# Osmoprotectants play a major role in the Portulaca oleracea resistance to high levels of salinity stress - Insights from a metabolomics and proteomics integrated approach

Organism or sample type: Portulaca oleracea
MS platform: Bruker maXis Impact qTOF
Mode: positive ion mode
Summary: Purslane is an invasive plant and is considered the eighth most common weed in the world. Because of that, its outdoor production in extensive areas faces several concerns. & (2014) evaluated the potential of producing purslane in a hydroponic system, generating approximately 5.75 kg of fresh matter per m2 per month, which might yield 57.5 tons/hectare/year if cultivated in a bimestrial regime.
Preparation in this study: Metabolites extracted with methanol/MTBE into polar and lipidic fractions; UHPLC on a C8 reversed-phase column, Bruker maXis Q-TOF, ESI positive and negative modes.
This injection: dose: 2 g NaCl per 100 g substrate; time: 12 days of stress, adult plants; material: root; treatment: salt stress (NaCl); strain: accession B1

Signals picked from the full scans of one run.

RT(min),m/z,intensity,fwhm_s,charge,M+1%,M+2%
10.21,324.153,1.0e3,16,-,-,-
10.21,955.184,8.2e2,6,-,-,-
10.21,1012.725,8.0e2,5,-,-,-
10.21,424.362,7.5e2,6,-,-,-
10.21,471.795,1.5e3,6,-,-,-
10.21,550.628,9.5e2,4,-,-,-
10.21,830.686,8.7e2,3,-,-,-
10.21,595.450,7.9e2,16,-,-,-
10.23,620.562,1.6e3,19,-,-,-
10.23,397.383,1.6e3,17,-,-,-
10.24,897.143,9.6e2,21,-,-,-
10.24,836.273,8.6e2,4,-,-,-
10.24,780.561,7.8e2,5,-,-,-
10.25,954.686,8.2e2,7,-,-,-
10.25,512.416,8.2e2,7,-,-,-
10.25,468.391,7.9e2,13,-,-,-
10.25,371.228,7.7e2,7,-,-,-
10.26,306.895,9.0e2,20,-,-,-
10.26,739.539,8.5e2,2,-,-,-
10.27,345.134,1.1e3,17,-,-,-
10.27,440.872,7.5e2,5,-,-,-
10.28,681.162,9.0e2,12,-,-,-
10.28,984.205,8.0e2,11,-,-,-
10.30,809.580,1.0e3,16,-,-,-
10.30,397.273,9.1e2,7,-,-,-
10.31,836.645,9.4e2,10,-,-,-
10.31,836.275,7.5e2,6,-,-,-
10.31,473.829,9.7e2,43,-,-,-
10.31,777.899,9.4e2,8,-,-,-
10.31,621.564,8.6e2,9,-,-,-
10.31,661.814,8.2e2,7,-,-,-
10.32,830.686,9.3e2,6,-,-,-
10.33,327.078,9.6e2,7,-,-,-
10.33,925.757,7.6e2,3,-,-,-
10.34,867.622,1.2e3,30,-,-,-
10.34,810.079,9.2e2,6,-,-,-
10.34,797.914,7.3e2,5,-,-,-
10.35,896.641,1.2e3,30,-,-,-
10.35,625.513,1.2e3,3,-,-,-
10.35,818.688,1.1e3,17,1,75,-
